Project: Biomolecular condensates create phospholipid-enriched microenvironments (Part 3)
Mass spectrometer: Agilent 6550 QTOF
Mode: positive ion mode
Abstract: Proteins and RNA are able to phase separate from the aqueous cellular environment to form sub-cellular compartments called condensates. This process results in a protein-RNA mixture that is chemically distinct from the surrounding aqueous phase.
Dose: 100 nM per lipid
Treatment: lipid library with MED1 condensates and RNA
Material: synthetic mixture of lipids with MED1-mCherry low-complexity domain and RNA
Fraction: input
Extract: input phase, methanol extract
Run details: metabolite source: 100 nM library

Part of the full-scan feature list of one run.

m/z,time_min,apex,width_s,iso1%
362.058,2.64,8.0e4,4,-
243.099,2.64,5.9e4,7,-
208.046,2.64,5.9e4,5,-
292.115,2.64,5.0e4,25,-
331.259,2.65,3.4e5,5,19
132.066,2.69,6.2e4,24,-
293.100,2.70,1.9e7,24,14
293.174,2.70,2.4e6,22,15
160.061,2.70,1.7e5,22,-
307.114,2.70,1.1e5,22,-
251.237,2.70,7.7e4,21,-
159.077,2.70,7.0e4,19,-
930.191,2.72,8.3e4,161,37
295.198,2.72,5.1e4,23,-
321.130,2.74,1.0e5,21,-
237.113,2.75,4.8e5,22,16
158.081,2.77,1.1e5,16,-
192.087,2.79,1.5e5,14,-
176.092,2.80,1.6e5,14,14
195.124,2.82,4.2e5,13,10
174.076,2.82,1.6e5,15,-
259.131,2.90,6.5e4,9,-
189.087,2.92,2.1e5,16,-
187.072,2.92,1.1e5,18,-
131.082,2.94,5.7e4,19,-
237.120,2.98,3.5e5,13,-
221.125,2.98,7.0e4,13,-
790.590,2.98,4.9e4,33,45
235.101,3.07,1.8e5,13,-
139.058,3.07,6.3e4,11,-
259.137,3.10,8.0e4,13,-
131.089,3.13,6.3e4,15,-
189.095,3.15,2.4e5,13,9
279.215,3.15,5.7e4,14,-
159.084,3.18,7.4e4,15,-
294.180,3.22,2.3e5,12,-
293.172,3.23,1.6e6,368,-
245.114,3.30,7.6e4,10,-
239.152,3.31,5.5e5,17,12
256.178,3.31,1.6e5,17,17
250.130,3.46,8.6e4,18,-
266.213,3.48,5.6e4,139,-
112.062,3.50,5.2e4,16,-
131.082,3.60,7.3e4,159,-
227.176,3.81,1.4e5,22,15
187.072,3.81,1.3e5,324,-
159.077,3.81,9.5e4,201,-
189.087,3.83,3.0e5,277,9
300.203,3.86,7.2e5,20,14
283.176,3.88,4.5e5,19,15
220.171,3.91,5.1e4,111,-
247.093,4.17,5.7e4,275,-
160.061,4.36,1.6e5,279,-
208.118,4.39,1.5e5,15,-
344.229,4.57,9.4e5,20,16
327.202,4.57,1.6e5,22,17
196.064,4.69,1.2e5,17,-
265.140,4.89,8.4e4,18,-
294.209,5.27,1.3e5,10,-
388.255,5.33,5.6e5,18,19
292.115,5.47,8.4e4,72,-
294.209,5.66,1.4e5,17,-
279.207,5.73,1.6e5,76,-
571.430,5.80,6.1e4,14,63
432.281,5.96,4.0e5,14,20
593.443,6.18,7.5e4,15,77
321.130,6.21,1.7e5,14,14
294.209,6.41,1.2e5,11,-
268.133,6.41,6.9e4,9,-
210.080,6.42,2.1e5,9,-
502.170,6.42,8.3e4,8,-
277.192,6.49,1.2e6,81,18
476.307,6.49,3.1e5,12,22
615.457,6.52,1.1e5,13,64
453.344,6.66,1.1e5,11,25
604.354,6.82,5.5e4,11,-
637.470,6.86,1.1e5,13,70
294.103,6.92,2.3e6,291,16
143.082,6.92,6.5e4,274,-
520.333,6.97,2.1e5,12,26
293.101,7.02,1.8e7,322,-
294.209,7.04,1.3e5,10,-
235.180,7.05,5.5e4,70,-
659.483,7.15,9.9e4,13,74
921.244,7.19,9.8e4,18,32
317.057,7.20,7.0e4,18,-
648.380,7.25,5.2e4,11,-
134.081,7.33,1.9e5,12,-
564.360,7.42,1.7e5,11,26
681.496,7.42,9.7e4,11,78
331.259,7.42,7.6e4,14,-
235.093,7.52,4.0e5,34,10
371.076,7.58,1.3e5,349,-
703.509,7.68,8.1e4,12,79
608.385,7.83,1.2e5,13,31
194.103,7.86,5.7e6,10,7
148.097,7.86,6.5e4,10,-
399.358,7.90,5.5e4,11,28
725.522,7.95,5.4e4,12,84
371.327,8.06,2.0e5,10,22
127.073,8.10,5.9e4,12,-
102.055,8.13,5.2e4,19,-
176.056,8.14,3.3e5,17,7
190.072,8.14,2.0e5,17,9
130.050,8.14,6.0e4,16,-
557.098,8.21,1.4e5,30,24
652.412,8.24,7.6e4,13,31
343.296,8.26,4.8e5,9,20
315.081,8.34,1.9e6,60,11
343.111,8.36,8.2e4,15,14
333.168,8.38,8.6e4,19,22
347.183,8.38,7.0e4,24,24
274.104,8.53,6.2e4,24,-
180.087,8.56,1.1e6,14,6
178.071,8.57,1.5e5,19,7
238.116,8.59,4.9e4,133,-
208.119,8.62,6.7e4,12,-
696.438,8.64,5.9e4,14,32
221.118,8.66,1.1e5,134,-
118.086,8.66,7.3e4,23,-
325.202,8.68,3.6e5,110,23
237.113,8.68,3.3e5,132,-
294.205,8.68,2.4e5,120,-
294.178,8.68,2.3e5,118,-
223.206,8.68,7.0e4,132,-
209.118,8.68,6.3e4,130,22
225.149,8.69,4.2e5,109,-
251.237,8.69,1.2e5,108,20
237.221,8.71,5.3e4,118,-
219.138,8.74,8.0e4,62,-
226.152,8.76,6.6e4,110,-
306.130,8.81,1.1e5,33,-
358.209,8.81,5.3e4,10,20
234.085,8.82,1.5e5,11,-
233.077,8.82,5.8e4,13,-
264.084,8.84,1.2e6,11,9
131.045,8.84,6.9e4,13,-
286.065,8.86,1.1e5,12,11
88.039,8.91,1.1e5,15,-
134.045,8.92,3.8e5,15,6
205.082,8.97,8.9e4,16,-
312.190,8.99,1.1e5,72,-
122.082,8.99,5.5e4,47,-
114.066,9.01,7.0e4,12,-
132.066,9.05,1.8e5,35,7
355.012,9.05,1.3e5,10,13
220.093,9.05,9.7e4,23,-
359.008,9.05,5.2e4,9,14
311.187,9.09,5.4e5,78,-
231.061,9.11,1.1e5,9,9
321.130,9.20,3.1e6,74,13
349.018,9.20,5.6e5,13,15
697.028,9.22,5.8e4,11,41
164.092,9.30,2.8e5,8,8
531.489,9.30,5.9e4,11,38
368.255,9.30,5.3e4,42,-
351.228,9.32,2.9e5,53,21
59.059,9.32,2.1e5,51,-
383.254,9.32,9.5e4,41,24
118.050,9.32,8.9e4,34,-
369.241,9.32,6.7e4,42,-
159.076,9.32,5.2e4,12,-
519.489,9.34,1.1e5,11,37
517.473,9.37,5.8e4,12,-
503.457,9.39,1.0e5,11,34
290.269,9.40,1.5e5,10,-
291.130,9.40,7.9e4,12,-
343.111,9.42,7.2e4,44,-
329.097,9.48,1.8e6,28,11
385.091,9.52,1.8e5,25,-
443.233,9.52,5.0e4,9,-
203.103,9.54,1.5e5,27,-
174.076,9.54,1.3e5,27,-
307.116,9.55,2.1e7,30,16
261.108,9.55,9.0e4,24,-
201.087,9.55,7.7e4,23,-
249.109,9.65,5.8e5,16,11
263.088,9.65,4.3e5,13,11
127.050,9.72,1.1e5,9,-
315.081,9.77,1.4e5,8,-
423.431,9.77,7.4e4,10,32
293.099,9.78,1.1e6,8,12
332.331,9.78,1.3e5,10,28
203.067,9.78,5.0e4,9,-
205.082,9.82,7.7e4,18,-
266.212,9.82,6.1e4,29,-
395.400,9.85,1.2e5,10,27
314.096,9.90,4.7e5,15,13
304.300,9.90,9.0e4,11,27
292.115,9.91,9.5e6,11,12
350.167,9.91,8.4e4,10,21
188.103,9.93,5.1e4,11,-
189.087,9.95,6.9e4,11,-
217.082,9.96,5.4e5,11,10
316.321,9.96,9.4e4,9,23
636.143,9.98,7.5e4,8,-
219.174,10.00,7.7e4,14,-
345.036,10.01,6.3e4,8,-
230.248,10.01,5.2e4,11,-
288.290,10.06,3.4e5,9,19
309.094,10.08,1.5e5,7,12
279.207,10.10,1.3e6,12,16
274.274,10.13,6.5e4,12,19
155.082,10.15,5.1e5,10,8
368.255,10.18,1.2e5,36,-
367.094,10.18,5.5e4,17,-
365.167,10.20,3.1e5,33,16
59.059,10.20,3.1e5,38,-
351.228,10.20,3.1e5,40,21
383.254,10.20,1.5e5,23,23
369.241,10.20,1.5e5,22,23
295.203,10.21,1.5e5,13,19
335.233,10.26,2.4e5,22,21
199.119,10.26,1.5e5,16,10
284.331,10.28,9.7e4,10,25
173.092,10.30,6.5e4,13,-
277.192,10.31,6.6e6,10,17
125.071,10.31,4.0e5,9,8
275.175,10.31,7.3e4,13,19
130.159,10.35,1.3e6,8,9
607.159,10.41,4.0e5,7,38
138.091,10.41,5.4e4,7,-
293.171,10.43,7.6e5,11,-
210.134,10.45,3.9e6,5,9
235.180,10.45,1.5e5,9,17
139.123,10.45,5.3e4,11,-
299.106,10.46,1.4e5,8,12
187.108,10.46,7.4e4,6,-
125.107,10.46,5.1e4,10,-
122.096,10.48,8.9e5,7,8
210.186,10.48,3.2e5,11,10
254.161,10.48,1.2e5,5,-
124.087,10.48,7.2e4,6,-
226.192,10.48,6.0e4,9,-
239.177,10.48,5.4e4,6,-
352.149,10.49,4.2e5,8,13
192.160,10.49,1.8e5,5,-
60.055,10.49,9.5e4,7,-
143.118,10.49,6.5e4,8,-
257.173,10.51,6.9e4,8,-
307.122,10.53,2.6e6,6,13
220.047,10.53,5.3e4,6,-
122.082,10.54,5.8e5,10,-
338.292,10.54,3.6e5,10,21
268.239,10.54,1.4e5,11,20
239.212,10.54,7.7e4,11,-
315.081,10.56,1.0e6,11,11
367.094,10.56,9.3e4,8,-
329.096,10.56,7.7e4,6,-
198.160,10.56,6.8e4,8,-
629.152,10.56,5.5e4,7,-
365.168,10.58,3.2e5,9,18
59.060,10.58,2.9e5,12,-
118.086,10.58,1.7e5,11,-
368.255,10.58,8.4e4,11,-
351.228,10.59,2.3e5,11,-
202.181,10.61,2.5e5,6,13
351.152,10.63,7.6e5,13,-
331.046,10.66,6.4e5,9,11
661.083,10.66,6.5e4,8,-
623.137,10.68,7.5e5,11,22
915.228,10.68,2.4e5,11,33
953.174,10.68,1.0e5,8,36
296.106,10.86,7.7e4,21,-
247.093,10.86,7.1e4,25,-
293.102,10.89,2.4e7,26,20
160.061,10.91,3.7e5,21,8
132.066,10.91,1.3e5,21,-
235.094,11.01,3.4e6,6,9
187.072,11.11,1.2e6,10,8
249.108,11.17,1.9e5,10,11
118.086,11.19,2.8e5,36,6
177.087,11.27,1.6e5,10,9
351.152,11.44,3.6e5,133,-
368.255,11.57,7.6e4,145,-
352.155,11.57,5.7e4,132,19
191.103,11.77,1.3e5,10,9
277.190,11.77,1.2e5,64,19
59.060,12.02,2.9e5,175,-
365.167,12.03,2.8e5,138,15
351.228,12.05,2.5e5,176,23
189.087,12.05,1.5e5,183,9
177.088,12.07,1.0e6,10,6
205.118,12.23,8.3e4,10,-
369.240,12.30,1.7e5,171,22
383.254,12.30,1.3e5,177,-
283.208,12.41,6.1e4,19,-
129.066,12.60,4.9e5,19,6
224.128,13.12,2.9e5,29,-
194.118,13.32,7.5e4,16,-
399.071,13.98,8.8e4,18,22
112.086,14.17,5.2e4,23,-
141.114,14.18,4.0e6,22,7
531.201,14.18,2.2e5,16,17
433.282,14.18,1.9e5,26,27
85.075,14.18,8.1e4,23,-
451.293,14.20,3.1e5,22,25
465.308,14.20,1.5e5,25,28
417.286,14.20,9.5e4,27,26
321.130,14.56,1.2e6,321,13
292.114,14.76,1.2e5,318,-
308.118,14.96,1.9e6,118,-
385.091,15.06,6.4e4,105,-
309.119,15.22,3.2e5,121,-
307.115,15.71,1.5e7,123,-
174.076,15.80,7.0e4,121,-
118.123,15.89,1.1e5,22,-
317.085,16.43,7.2e4,54,-
351.152,16.47,9.7e4,44,16
315.081,16.50,3.6e6,52,10
329.097,16.61,5.6e6,54,11
365.167,16.63,1.6e5,46,18
314.096,16.73,1.0e5,50,-
343.112,16.85,5.7e5,56,14
369.239,17.00,3.2e5,65,23
367.094,17.05,8.8e4,285,10
346.010,17.52,1.4e5,45,-
367.992,17.56,7.4e4,42,15
64.015,17.77,9.7e4,121,-
359.044,17.86,9.8e4,110,-
268.999,17.87,1.6e5,58,-
104.992,17.89,3.3e5,81,-
186.996,17.95,2.4e5,68,-
337.062,18.07,1.9e5,134,-
247.131,18.17,1.2e5,119,-
299.162,18.17,8.2e4,120,-
351.078,18.22,7.2e4,128,-
347.183,18.29,2.7e5,125,-
348.187,18.42,5.3e4,125,20
333.168,18.53,2.9e5,75,20
343.112,18.91,7.1e5,89,-
344.115,18.96,9.9e4,84,19
330.100,19.10,7.3e5,98,-
329.097,19.16,6.8e6,98,-
314.096,19.21,1.2e5,92,-
331.101,19.28,1.3e5,100,-
315.081,19.57,4.1e6,114,10
317.085,19.68,8.0e4,116,-
294.101,20.34,3.3e5,211,-
295.103,20.48,6.1e4,208,-
293.098,20.57,2.9e6,209,-
351.151,21.03,3.1e5,153,16
365.167,21.38,5.9e5,185,17
160.059,22.04,5.4e4,336,-
322.132,22.19,1.7e5,343,19
369.238,22.80,8.7e5,339,-
370.241,22.88,1.9e5,338,-
313.982,22.95,1.0e5,168,-
226.152,23.41,6.5e4,348,-
292.113,23.48,1.2e5,281,-
307.114,23.53,1.3e7,311,12
321.129,23.71,1.3e6,338,-
174.075,23.73,6.1e4,310,-
295.204,23.84,5.4e4,343,-
310.202,23.98,1.1e5,85,-
235.091,23.98,9.7e4,154,-
278.183,23.98,4.9e4,102,-
351.151,24.64,6.8e4,86,-
315.079,24.98,8.4e5,66,-
316.081,25.10,9.4e4,66,-
219.136,25.12,6.1e4,265,-
343.109,25.18,2.4e5,55,14
209.189,25.20,5.6e4,202,18
247.129,25.20,5.0e4,37,15
299.160,25.22,6.3e4,40,-
222.119,25.22,6.2e4,247,14
277.180,25.23,3.2e5,173,20
161.094,25.25,1.5e5,160,14
312.189,25.25,6.9e4,380,18
283.201,25.58,3.2e5,55,17
59.059,25.60,1.3e6,275,2
351.227,25.61,6.5e5,45,22
383.254,25.61,6.4e5,317,23
335.233,25.61,4.3e5,28,21
170.128,25.63,1.1e6,8,9
111.091,25.63,5.9e4,7,-
343.222,25.63,5.0e4,20,25
155.128,25.65,5.7e5,5,-
265.177,25.65,2.0e5,7,16
156.113,25.65,7.7e4,4,-
115.122,25.65,6.4e4,5,-
315.136,25.65,6.1e4,13,16
345.067,25.66,2.5e5,15,13
322.235,25.66,2.2e5,5,-
338.230,25.66,2.1e5,7,21
46.062,25.66,1.7e5,5,-
331.052,25.66,1.4e5,14,13
370.251,25.68,2.4e5,9,-
371.249,25.68,6.1e4,321,18
157.168,25.70,8.6e5,6,-
356.239,25.70,8.6e4,15,25
346.007,25.71,5.2e4,33,17
165.050,25.78,5.0e4,17,-
251.232,25.80,3.9e5,17,-
310.230,25.80,1.2e5,17,-
302.192,25.80,1.1e5,17,17
279.155,25.80,8.0e4,17,-
292.109,25.80,6.1e4,17,-
257.170,25.80,6.0e4,17,-
291.190,25.80,5.8e4,17,-
